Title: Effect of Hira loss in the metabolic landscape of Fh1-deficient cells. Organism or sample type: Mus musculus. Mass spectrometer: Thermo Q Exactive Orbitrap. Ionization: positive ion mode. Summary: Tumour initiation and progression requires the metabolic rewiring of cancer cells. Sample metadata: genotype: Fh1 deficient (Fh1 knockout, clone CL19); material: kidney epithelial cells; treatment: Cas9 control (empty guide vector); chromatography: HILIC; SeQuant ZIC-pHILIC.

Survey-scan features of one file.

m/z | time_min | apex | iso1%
226.107 | 1.59 | 4.9e5 | -
156.102 | 1.59 | 4.1e5 | -
261.159 | 1.59 | 4.0e5 | -
144.065 | 1.59 | 3.3e5 | -
189.123 | 1.61 | 1.3e6 | -
260.160 | 1.61 | 7.4e5 | -
385.196 | 1.61 | 7.0e5 | -
198.123 | 1.61 | 6.8e5 | -
215.139 | 1.61 | 6.6e5 | -
330.155 | 1.61 | 5.9e5 | -
280.121 | 1.61 | 5.7e5 | -
157.097 | 1.61 | 5.7e5 | -
142.086 | 1.61 | 5.4e5 | -
439.210 | 1.61 | 4.6e5 | -
624.646 | 1.61 | 3.3e5 | -
658.540 | 1.61 | 3.1e5 | -
290.268 | 1.63 | 1.4e6 | 21
184.090 | 1.63 | 1.1e6 | -
311.179 | 1.63 | 8.6e5 | -
246.170 | 1.63 | 7.5e5 | -
219.133 | 1.63 | 7.3e5 | -
141.113 | 1.63 | 7.1e5 | -
158.081 | 1.63 | 6.1e5 | -
109.058 | 1.63 | 5.9e5 | -
167.086 | 1.63 | 5.1e5 | -
305.251 | 1.63 | 4.8e5 | -
524.215 | 1.63 | 4.8e5 | -
246.133 | 1.63 | 4.5e5 | -
196.097 | 1.63 | 3.8e5 | -
308.090 | 1.63 | 3.7e5 | -
319.303 | 1.65 | 2.2e6 | -
90.091 | 1.65 | 2.1e6 | -
315.173 | 1.65 | 1.5e6 | -
151.096 | 1.65 | 1.4e6 | -
187.107 | 1.65 | 1.2e6 | -
160.097 | 1.65 | 1.1e6 | -
210.079 | 1.65 | 6.9e5 | -
188.175 | 1.65 | 6.4e5 | -
125.107 | 1.65 | 5.2e5 | -
98.984 | 1.65 | 5.0e5 | -
